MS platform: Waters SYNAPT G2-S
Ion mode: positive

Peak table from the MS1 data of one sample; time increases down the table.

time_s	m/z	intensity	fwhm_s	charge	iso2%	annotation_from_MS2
107	192.9480	2.0e3	285	-	-
107	141.9586	1.8e3	336	-	-
111	153.0406	6.8e3	16	-	-
115	120.0811	3.7e5	12	-	-
115	103.0546	3.7e4	12	-	-
115	166.0862	2.5e4	12	-	-	Phenylalanine, C9H11NO2 [M+H]+
115	290.1590	1.6e4	20	-	-
115	173.0785	3.6e3	15	-	-
115	136.0756	1.9e3	15	-	-
119	250.0929	7.5e4	25	-	-
119	136.0620	3.7e4	17	-	-
119	186.1059	4.0e3	17	-	-
119	230.0952	2.7e3	20	1	-
119	155.0022	1.9e3	12	-	-
122	217.1045	1.5e4	15	-	-
122	261.1263	1.2e4	17	-	-
127	188.0706	3.6e5	12	-	-
127	146.0601	1.7e5	17	-	-
127	144.0810	6.0e4	17	1	-
127	118.0653	5.0e4	17	-	-
127	143.0725	1.2e4	20	-	-
127	159.0917	1.1e4	24	-	-
127	291.1623	1.1e4	20	-	-
127	276.1569	9.7e3	17	-	-
127	132.0808	8.5e3	20	1	-
127	157.0835	6.8e3	15	-	-
127	130.0652	4.4e3	17	-	-
127	229.1535	2.2e3	12	-	-
127	116.0709	1.9e3	24	-	-
131	305.1561	7.0e4	17	1	-
131	349.1820	5.7e4	12	-	-
131	195.0357	3.4e4	13	-	-
131	261.1438	2.8e4	13	-	-
131	132.1020	1.3e4	21	-	-
131	116.9684	1.1e4	13	-	-
131	231.1197	2.3e3	20	-	-
131	263.1382	2.0e3	20	-	-
131	193.1383	1.7e3	25	-	-
136	301.1185	2.1e4	12	-	-
136	316.2105	1.1e4	12	-	-
136	187.0954	1.7e3	20	-	-
139	245.1350	2.3e3	12	-	-
147	437.2329	2.2e4	17	-	-
147	215.1248	6.6e3	17	-	-
147	416.2248	3.2e3	12	-	-
147	415.2515	2.6e3	20	-	-
151	179.0636	1.8e3	15	-	-
156	481.2592	2.5e4	17	-	-
156	459.2767	2.5e3	17	-	-
164	201.0758	2.9e3	45	-	-
167	225.1088	3.1e3	33	-	-
187	250.1534	3.0e3	13	-	-
204	657.3634	2.3e3	12	-	-
212	239.0887	3.7e3	20	1	-
215	273.1663	3.5e3	20	-	-
224	205.0791	4.7e4	12	1	-	C11H13N2S+
224	164.0403	2.0e4	12	-	-
224	229.1406	2.2e3	28	-	-
224	158.9613	1.7e3	286	-	-
232	250.8991	2.4e3	242	-	-
248	218.9275	2.8e3	294	-	-
252	241.0679	8.3e3	12	-	-
252	181.9325	1.7e3	310	-	-
256	185.1144	4.7e3	15	-	-
263	179.0637	5.7e3	15	-	-
268	245.8937	3.3e3	237	-	-
272	193.1202	4.2e3	16	-	-
276	208.9432	3.3e3	253	-	-
288	236.9379	2.6e3	238	-	-
296	190.9329	7.7e3	318	-	-
300	195.9118	8.1e3	289	-	-
300	126.9716	1.9e3	198	-	-
308	229.1405	3.4e3	16	-	-
319	268.9096	6.7e3	278	-	-
332	137.9876	8.1e3	299	-	-
336	755.3626	3.0e3	20	-	-
340	113.9640	9.2e3	363	-	-
344	233.0779	5.0e3	16	-	-
360	466.2600	2.6e3	12	-	-
369	229.1406	2.2e3	53	-	-
372	237.1091	1.2e4	20	-	-
372	810.5825	2.1e3	12	-	-
376	618.2794	2.5e3	12	-	-
381	832.5283	5.9e3	29	1	13
384	193.1198	1.9e4	21	-	-
384	478.3277	2.6e3	22	-	-
384	762.4987	1.8e3	59	1	-
384	230.0947	1.7e3	54	-	-
389	756.5486	5.5e3	29	1	-
389	780.5476	4.8e3	41	1	-
389	738.5012	2.2e3	62	1	-
389	805.5517	1.7e3	21	-	-
393	806.5652	2.8e4	29	1	-	PC 38:6, C46H80NO8P [M+H]+
393	516.2963	2.3e4	12	1	-
393	250.6098	1.0e4	16	-	-
393	716.5183	7.4e3	63	-	-
393	484.2469	6.0e3	12	-	-
393	832.5783	4.3e3	33	1	-
393	823.3803	2.4e3	16	-	-
398	480.2757	5.3e5	16	1	7
398	462.2652	2.7e5	16	1	-
398	538.2781	2.1e5	21	1	9
398	498.2858	1.0e5	21	1	8
398	554.2439	5.5e4	16	1	-
398	560.2598	4.2e4	16	1	-
398	337.2513	3.3e4	16	-	-
398	569.2077	2.3e4	16	-	-
398	520.2675	2.1e4	16	1	-
398	355.2621	1.8e4	16	1	-
398	502.2571	1.5e4	16	-	-
398	572.2155	1.2e4	16	-	-
398	450.2652	1.2e4	16	1	-
398	319.2409	8.8e3	16	-	-
398	126.0222	8.5e3	16	-	-
398	828.5481	6.9e3	29	1	-
398	571.2145	5.8e3	21	-	-
398	267.0973	5.3e3	16	-	-
398	574.2115	5.0e3	21	-	-
402	279.1558	3.6e3	17	-	-
405	496.2707	2.5e5	16	1	-	C26H42NO6S+
405	536.2627	1.4e5	16	1	-
405	478.2601	7.9e4	16	1	-
405	514.2809	4.8e4	16	-	-
405	460.2499	4.1e4	16	1	-
405	558.2443	3.8e4	21	1	-
405	552.2288	3.4e4	16	1	-
405	335.2354	1.7e4	16	1	-
405	353.2462	1.1e4	16	-	-
405	567.1927	9.7e3	25	-	-
405	568.1975	6.9e3	12	-	-
405	611.2252	3.3e3	29	-	-
405	789.6175	2.8e3	42	-	-
405	276.5999	2.0e3	16	-	-
410	518.2515	1.0e4	17	1	-
410	331.2258	3.6e3	14	-	-
410	763.4507	2.5e3	37	1	-
410	812.5135	1.7e3	50	-	-
414	315.1767	1.2e4	21	-	-
414	403.7524	5.1e3	33	2	-
414	407.2026	4.2e3	38	1	-
414	251.1250	4.2e3	21	-	-
414	503.2974	3.8e3	17	-	-
414	140.0684	3.3e3	33	-	-
414	485.2860	2.9e3	33	-	-
414	441.2966	1.8e3	12	-	-
419	447.2695	5.7e3	33	-	-
419	373.2542	5.5e3	21	-	-
419	329.2293	2.1e3	25	-	-
419	247.1299	1.8e3	55	-	-
422	462.2922	9.4e3	16	-	-
422	417.2801	8.7e3	30	-	-
422	213.1455	4.3e3	21	-	-
422	544.2658	4.3e3	30	-	-
422	538.2484	3.8e3	25	1	-
427	355.2618	6.0e5	12	1	-
427	373.2720	2.2e5	12	1	-
427	337.2514	1.2e5	30	1	-
427	431.2748	7.2e4	16	-	-
427	319.2407	3.5e4	30	-	-
427	159.1167	1.5e4	12	-	-
427	128.0621	9.5e3	33	-	-
427	199.1476	8.1e3	38	-	-
427	313.2158	7.5e3	17	-	-
427	213.1629	7.1e3	52	-	-
427	173.1324	6.7e3	16	-	-
427	141.0699	6.3e3	38	-	-
427	145.1012	6.3e3	42	-	-
427	255.2100	6.0e3	16	-	-
427	161.1324	5.9e3	16	-	-
427	185.1320	5.4e3	38	-	-
427	241.1942	5.3e3	12	-	-
427	147.1167	4.8e3	16	-	-
427	505.3316	4.8e3	26	-	-
427	171.1167	4.7e3	33	-	-
427	227.1789	4.6e3	30	-	-
427	115.0544	4.2e3	38	-	-
427	131.0856	4.1e3	30	-	-
427	119.0857	4.0e3	33	-	-
427	143.0855	3.9e3	47	-	-
427	223.1476	3.8e3	30	-	-
427	239.1784	3.6e3	43	-	-
427	129.0694	3.5e3	43	-	-
427	207.1369	3.2e3	21	-	-
427	175.1473	3.1e3	21	-	-
427	241.1581	3.0e3	38	-	-
427	133.1012	2.9e3	46	-	-
427	193.1221	2.6e3	26	-	-
427	168.0812	2.5e3	35	-	-
427	135.1167	2.5e3	43	-	-
427	299.1994	2.4e3	35	-	-
427	117.0701	2.4e3	38	-	-
427	201.1632	2.3e3	59	-	-
427	215.1789	2.1e3	54	-	-
427	393.2230	2.1e3	59	-	-
427	518.2950	2.1e3	26	-	-
427	405.1856	2.0e3	50	-	-
427	177.1273	2.0e3	30	-	-
427	166.0755	1.9e3	50	-	-
427	185.0975	1.9e3	68	-	-
427	191.1428	1.8e3	38	-	-
